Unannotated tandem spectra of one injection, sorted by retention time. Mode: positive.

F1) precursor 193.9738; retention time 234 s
**++++ [> 70 %]** 135.0440
**++ [10–30 %]** 58.0658 / 107.0494

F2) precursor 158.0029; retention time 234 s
**++++ [> 70 %]** 97.0079 / 125.0025
**+++ [30–70 %]** 106.9921
**++ [10–30 %]** 78.9975 / 130.0079 / 148.0182
**+ [≤ 10 %]** 56.9655 / 120.0237

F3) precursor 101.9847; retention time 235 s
**++++ [> 70 %]** 56.9655
**+++ [30–70 %]** 79.0184
**++ [10–30 %]** 70.0131 / 88.0235

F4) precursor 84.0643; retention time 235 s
**++++ [> 70 %]** 56.0502
**+ [≤ 10 %]** 57.0705

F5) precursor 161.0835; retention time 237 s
**++++ [> 70 %]** 138.0340
**++ [10–30 %]** 56.9654 / 60.9582 / 84.9601 / 105.0701 / 137.9867
**+ [≤ 10 %]** 72.0815 / 78.9500 / 91.0546 / 95.0854 / 113.9639 / 114.9706 / 120.0232 / 161.0832

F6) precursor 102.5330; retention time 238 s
**++++ [> 70 %]** 56.9655
**+++ [30–70 %]** 79.0184
**++ [10–30 %]** 88.0235
**+ [≤ 10 %]** 70.0131

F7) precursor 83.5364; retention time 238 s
**++++ [> 70 %]** 56.0502
**++ [10–30 %]** 55.0550 / 57.0479 / 59.0072

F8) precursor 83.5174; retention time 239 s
**++++ [> 70 %]** 56.0502
**+++ [30–70 %]** 55.0550
**++ [10–30 %]** 79.1028

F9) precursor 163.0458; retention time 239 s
**++++ [> 70 %]** 140.0297
**+++ [30–70 %]** 139.9821 / 163.0457
**++ [10–30 %]** 80.9455 / 116.9663
**+ [≤ 10 %]** 84.9602 / 122.0193 / 138.0341

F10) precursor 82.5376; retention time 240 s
**++++ [> 70 %]** 55.0550 / 56.9655
**++ [10–30 %]** 51.9294 / 56.9393 / 71.0295 / 80.0349

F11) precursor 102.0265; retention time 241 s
**++++ [> 70 %]** 56.9655
**+++ [30–70 %]** 79.0184
**++ [10–30 %]** 70.0131 / 88.0235

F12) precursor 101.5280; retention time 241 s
**++++ [> 70 %]** 56.9655
**+++ [30–70 %]** 79.0183
**++ [10–30 %]** 70.0131 / 88.0235

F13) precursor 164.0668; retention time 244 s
**++++ [> 70 %]** 100.0246
**+++ [30–70 %]** 141.0246
**++ [10–30 %]** 82.0143 / 118.0349 / 123.0403 / 140.9818
**+ [≤ 10 %]** 140.0293

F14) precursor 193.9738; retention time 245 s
**++++ [> 70 %]** 135.0440
**++ [10–30 %]** 58.0658 / 107.0493
**+ [≤ 10 %]** 138.0547

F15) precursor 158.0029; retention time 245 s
**++++ [> 70 %]** 125.0025
**+++ [30–70 %]** 97.0079 / 106.9921
**++ [10–30 %]** 78.9975 / 148.0183
**+ [≤ 10 %]** 56.9656 / 120.0236 / 130.0081

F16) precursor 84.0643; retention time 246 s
**++++ [> 70 %]** 56.0502
**+ [≤ 10 %]** 57.0707

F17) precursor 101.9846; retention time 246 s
**++++ [> 70 %]** 56.9655
**+++ [30–70 %]** 79.0183
**++ [10–30 %]** 70.0131 / 88.0235

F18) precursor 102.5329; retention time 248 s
**++++ [> 70 %]** 56.9655
**+++ [30–70 %]** 79.0184
**++ [10–30 %]** 70.0131 / 88.0236

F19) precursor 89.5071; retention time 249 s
**++++ [> 70 %]** 72.0813
**+++ [30–70 %]** 61.0290
**+ [≤ 10 %]** 70.0656 / 72.0449

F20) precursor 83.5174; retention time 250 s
**++++ [> 70 %]** 56.0502
**++ [10–30 %]** 55.0549 / 68.0094

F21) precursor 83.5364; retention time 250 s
**++++ [> 70 %]** 56.0502
**+++ [30–70 %]** 71.5031
**++ [10–30 %]** 55.0550 / 70.3553

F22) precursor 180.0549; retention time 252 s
**++++ [> 70 %]** 56.9655
**+++ [30–70 %]** 97.9916
**++ [10–30 %]** 54.0345 / 116.0020 / 174.9848
**+ [≤ 10 %]** 103.0069 / 159.9916 / 170.0121

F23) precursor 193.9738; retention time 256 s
**++++ [> 70 %]** 135.0440
**++ [10–30 %]** 58.0658 / 107.0494
**+ [≤ 10 %]** 138.0548

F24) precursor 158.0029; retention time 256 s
**++++ [> 70 %]** 125.0025
**+++ [30–70 %]** 97.0079 / 106.9922
**++ [10–30 %]** 78.9975 / 130.0079 / 148.0181
**+ [≤ 10 %]** 56.9655 / 112.0759 / 120.0237

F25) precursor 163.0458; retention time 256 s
**++++ [> 70 %]** 140.0297
**+++ [30–70 %]** 139.9820 / 163.0457
**++ [10–30 %]** 80.9455 / 116.9663
**+ [≤ 10 %]** 84.9604 / 105.0339 / 117.0698 / 122.0192 / 138.0343 / 145.0648

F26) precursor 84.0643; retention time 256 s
**++++ [> 70 %]** 56.0502
**+ [≤ 10 %]** 55.0550

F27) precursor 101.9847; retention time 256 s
**++++ [> 70 %]** 56.9655
**+++ [30–70 %]** 79.0184
**++ [10–30 %]** 70.0131 / 88.0235

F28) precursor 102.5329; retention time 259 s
**++++ [> 70 %]** 56.9655
**+++ [30–70 %]** 79.0184
**++ [10–30 %]** 70.0132 / 88.0235

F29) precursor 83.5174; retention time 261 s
**++++ [> 70 %]** 56.0503
**+++ [30–70 %]** 55.0549 / 70.9240

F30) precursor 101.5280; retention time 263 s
**++++ [> 70 %]** 56.9655
**+++ [30–70 %]** 79.0183
**++ [10–30 %]** 70.0131 / 88.0235

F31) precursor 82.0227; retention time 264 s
**++++ [> 70 %]** 56.9655

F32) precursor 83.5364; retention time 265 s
**++++ [> 70 %]** 56.0502

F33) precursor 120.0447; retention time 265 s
**++++ [> 70 %]** 102.0918
**++ [10–30 %]** 120.0446
**+ [≤ 10 %]** 96.9957 / 97.0079

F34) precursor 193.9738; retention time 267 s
**++++ [> 70 %]** 135.0440
**++ [10–30 %]** 58.0658 / 107.0494

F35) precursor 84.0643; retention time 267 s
**++++ [> 70 %]** 56.0502
**+ [≤ 10 %]** 57.0706

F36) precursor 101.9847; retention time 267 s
**++++ [> 70 %]** 56.9655
**+++ [30–70 %]** 79.0184
**++ [10–30 %]** 70.0132 / 88.0236

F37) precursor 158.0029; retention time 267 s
**++++ [> 70 %]** 97.0079 / 125.0026
**+++ [30–70 %]** 106.9922
**++ [10–30 %]** 78.9975 / 148.0184
**+ [≤ 10 %]** 56.9655 / 112.1120 / 120.0238 / 130.0079

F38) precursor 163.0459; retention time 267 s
**++++ [> 70 %]** 140.0297
**+++ [30–70 %]** 105.0338 / 163.0457
**++ [10–30 %]** 116.9663 / 139.9821
**+ [≤ 10 %]** 80.9455 / 84.9600 / 122.0193 / 138.0340

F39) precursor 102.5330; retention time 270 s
**++++ [> 70 %]** 56.9655
**+++ [30–70 %]** 79.0183
**++ [10–30 %]** 88.0235
**+ [≤ 10 %]** 70.0132

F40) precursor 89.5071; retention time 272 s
**++++ [> 70 %]** 72.0813
**++ [10–30 %]** 61.0290
**+ [≤ 10 %]** 71.0690 / 72.0448

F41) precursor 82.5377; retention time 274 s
**++++ [> 70 %]** 55.0550 / 56.9655
**+++ [30–70 %]** 71.0489
**++ [10–30 %]** 62.0235 / 71.0298

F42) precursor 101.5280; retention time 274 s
**++++ [> 70 %]** 56.9655
**+++ [30–70 %]** 79.0183
**++ [10–30 %]** 70.0131 / 88.0235

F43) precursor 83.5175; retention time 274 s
**++++ [> 70 %]** 56.0502
**+++ [30–70 %]** 55.0548
**++ [10–30 %]** 63.9173 / 69.9757

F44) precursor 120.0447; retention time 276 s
**++++ [> 70 %]** 102.0916
**++ [10–30 %]** 92.0498 / 120.0443
**+ [≤ 10 %]** 68.8825 / 96.9958

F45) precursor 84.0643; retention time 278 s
**++++ [> 70 %]** 56.0502

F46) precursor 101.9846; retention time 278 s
**++++ [> 70 %]** 56.9655
**+++ [30–70 %]** 79.0184
**++ [10–30 %]** 70.0131 / 88.0235

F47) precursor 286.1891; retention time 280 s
**++++ [> 70 %]** 286.1884
**+++ [30–70 %]** 259.1778 / 262.9276
**++ [10–30 %]** 234.9316 / 252.9437 / 280.9391
**+ [≤ 10 %]** 84.9601 / 234.9534 / 244.9146 / 244.9369 / 260.9324 / 262.9527

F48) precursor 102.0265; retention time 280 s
**++++ [> 70 %]** 56.9655
**+++ [30–70 %]** 79.0183
**++ [10–30 %]** 70.0131 / 88.0235

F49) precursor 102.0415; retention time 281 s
**++++ [> 70 %]** 56.9655
**+++ [30–70 %]** 79.0183
**++ [10–30 %]** 70.0130 / 88.0235

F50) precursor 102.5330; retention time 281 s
**++++ [> 70 %]** 56.9655
**+++ [30–70 %]** 79.0183
**++ [10–30 %]** 70.0131 / 88.0235

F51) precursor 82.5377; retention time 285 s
**++++ [> 70 %]** 55.0549 / 70.8847
**++ [10–30 %]** 53.0724 / 56.9657

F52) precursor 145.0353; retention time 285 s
**++++ [> 70 %]** 122.0193
**++ [10–30 %]** 97.0080 / 145.0351
**+ [≤ 10 %]** 60.9871 / 78.9975

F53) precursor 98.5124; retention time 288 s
**++++ [> 70 %]** 56.9655

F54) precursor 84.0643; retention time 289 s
**++++ [> 70 %]** 56.0502
**++ [10–30 %]** 69.9624 / 69.9665

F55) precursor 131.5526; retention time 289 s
**++++ [> 70 %]** 122.0193
**+++ [30–70 %]** 86.0968 / 99.0035
**++ [10–30 %]** 97.0079
**+ [≤ 10 %]** 78.9975 / 80.9930 / 104.0089

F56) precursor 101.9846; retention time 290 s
**++++ [> 70 %]** 56.9655
**+++ [30–70 %]** 79.0183
**++ [10–30 %]** 70.0131 / 88.0235

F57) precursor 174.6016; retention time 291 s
**++++ [> 70 %]** 84.9601
**+++ [30–70 %]** 92.9500
**++ [10–30 %]** 56.9655 / 58.9611 / 99.9874 / 102.9709 / 113.9638 / 122.0193 / 141.9583 / 148.0883 / 150.0138 / 151.0177 / 159.9686 / 163.0932

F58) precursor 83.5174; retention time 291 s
**++++ [> 70 %]** 71.1700
**+++ [30–70 %]** 54.4640 / 55.0549 / 56.0503 / 65.4582

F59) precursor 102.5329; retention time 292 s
**++++ [> 70 %]** 56.9655
**+++ [30–70 %]** 79.0183
**++ [10–30 %]** 70.0131 / 88.0236

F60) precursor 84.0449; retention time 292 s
**++++ [> 70 %]** 84.0448
**++ [10–30 %]** 56.0502

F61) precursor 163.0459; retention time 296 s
**++++ [> 70 %]** 140.0297
**+++ [30–70 %]** 163.0457
**++ [10–30 %]** 116.9664 / 139.9821
**+ [≤ 10 %]** 80.9456 / 84.9601 / 105.0340 / 122.0190 / 138.0340

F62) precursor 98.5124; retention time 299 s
**++++ [> 70 %]** 56.9655

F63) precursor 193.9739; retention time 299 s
**++++ [> 70 %]** 135.0440
**++ [10–30 %]** 58.0658 / 107.0494

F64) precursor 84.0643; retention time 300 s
**++++ [> 70 %]** 56.0502

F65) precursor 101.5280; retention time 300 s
**++++ [> 70 %]** 56.9655
**+++ [30–70 %]** 79.0183
**++ [10–30 %]** 70.0131 / 88.0235

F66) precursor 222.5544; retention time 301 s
**++++ [> 70 %]** 176.9804 / 199.9964
**++ [10–30 %]** 56.9655 / 194.9912
**+ [≤ 10 %]** 97.9917 / 158.9695 / 174.9848 / 181.9856

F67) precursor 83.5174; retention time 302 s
**++++ [> 70 %]** 56.0502
**+++ [30–70 %]** 71.7878
**++ [10–30 %]** 53.8677 / 55.0550 / 59.5290

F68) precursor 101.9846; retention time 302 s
**++++ [> 70 %]** 56.9655
**+++ [30–70 %]** 79.0184
**++ [10–30 %]** 70.0131 / 88.0236

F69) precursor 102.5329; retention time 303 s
**++++ [> 70 %]** 56.9655
**+++ [30–70 %]** 79.0184
**++ [10–30 %]** 70.0131 / 88.0236

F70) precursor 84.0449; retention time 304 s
**++++ [> 70 %]** 84.0448
**++ [10–30 %]** 56.0501

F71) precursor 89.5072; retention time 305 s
**++++ [> 70 %]** 72.0813
**++ [10–30 %]** 61.0291 / 72.0447

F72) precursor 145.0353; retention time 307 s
**++++ [> 70 %]** 122.0193
**++ [10–30 %]** 97.0080 / 145.0352
**+ [≤ 10 %]** 60.9871 / 78.9975 / 104.0088 / 121.9663

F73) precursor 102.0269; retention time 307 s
**++++ [> 70 %]** 56.9655
**+++ [30–70 %]** 79.0184
**++ [10–30 %]** 70.0131 / 88.0236

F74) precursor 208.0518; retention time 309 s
**++++ [> 70 %]** 84.9601
**++ [10–30 %]** 102.9705 / 125.9862 / 143.9967
**+ [≤ 10 %]** 105.0338 / 120.9809 / 167.0127 / 174.9848 / 184.9691

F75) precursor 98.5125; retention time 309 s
**++++ [> 70 %]** 56.9655

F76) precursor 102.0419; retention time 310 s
**++++ [> 70 %]** 56.9655
**+++ [30–70 %]** 79.0184
**++ [10–30 %]** 70.0131 / 88.0236

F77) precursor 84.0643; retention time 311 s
**++++ [> 70 %]** 56.0502
**+ [≤ 10 %]** 57.0706 / 67.0545

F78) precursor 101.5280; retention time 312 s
**++++ [> 70 %]** 56.9655
**+++ [30–70 %]** 79.0183
**++ [10–30 %]** 70.0131 / 88.0235

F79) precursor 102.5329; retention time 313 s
**++++ [> 70 %]** 56.9655
**+++ [30–70 %]** 79.0184
**++ [10–30 %]** 88.0235
**+ [≤ 10 %]** 70.0131

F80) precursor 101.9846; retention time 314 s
**++++ [> 70 %]** 56.9655
**+++ [30–70 %]** 79.0184
**++ [10–30 %]** 70.0131 / 88.0235

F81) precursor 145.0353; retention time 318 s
**++++ [> 70 %]** 122.0193
**++ [10–30 %]** 97.0079 / 145.0352
**+ [≤ 10 %]** 60.9871 / 78.9975 / 121.9662

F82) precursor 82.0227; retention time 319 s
**++++ [> 70 %]** 56.9655
**++ [10–30 %]** 70.9921
**+ [≤ 10 %]** 78.0211

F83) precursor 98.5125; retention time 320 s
**++++ [> 70 %]** 56.9655

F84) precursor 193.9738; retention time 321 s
**++++ [> 70 %]** 135.0440
**++ [10–30 %]** 58.0658 / 107.0493
**+ [≤ 10 %]** 56.9655 / 71.0456 / 170.9578

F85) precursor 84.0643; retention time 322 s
**++++ [> 70 %]** 56.0502
**+ [≤ 10 %]** 67.0549

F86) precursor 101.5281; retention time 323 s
**++++ [> 70 %]** 56.9655
**+++ [30–70 %]** 79.0184
**++ [10–30 %]** 70.0131 / 88.0236

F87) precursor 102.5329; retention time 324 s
**++++ [> 70 %]** 56.9655
**+++ [30–70 %]** 79.0184
**++ [10–30 %]** 70.0131 / 88.0235

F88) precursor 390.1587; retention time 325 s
**++++ [> 70 %]** 367.1422
**+++ [30–70 %]** 56.9655 / 385.1529
**++ [10–30 %]** 98.9756 / 211.0278 / 251.0595 / 267.0897 / 275.0951 / 291.1255 / 293.0690 / 293.1054 / 311.0800 / 334.1448 / 390.1562

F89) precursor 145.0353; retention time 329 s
**++++ [> 70 %]** 122.0193
**++ [10–30 %]** 97.0079 / 145.0350
**+ [≤ 10 %]** 60.9871 / 78.9975 / 104.0088 / 121.9662

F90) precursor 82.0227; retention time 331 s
**++++ [> 70 %]** 56.9655
**++ [10–30 %]** 70.9262
**+ [≤ 10 %]** 54.9509 / 56.9956 / 57.8935 / 65.9041 / 70.0139 / 79.0184

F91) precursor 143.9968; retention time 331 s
**++++ [> 70 %]** 84.9602
**++ [10–30 %]** 98.0604 / 102.9706
**+ [≤ 10 %]** 70.0658 / 98.0970

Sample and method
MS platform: Q Exactive Plus
Method: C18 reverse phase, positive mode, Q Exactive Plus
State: OK
Setting: city: Binger
Extract: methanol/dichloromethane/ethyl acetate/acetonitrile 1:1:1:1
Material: backyard soil
Project: Universtiy of Oklahoma USA soils 2019
Accession: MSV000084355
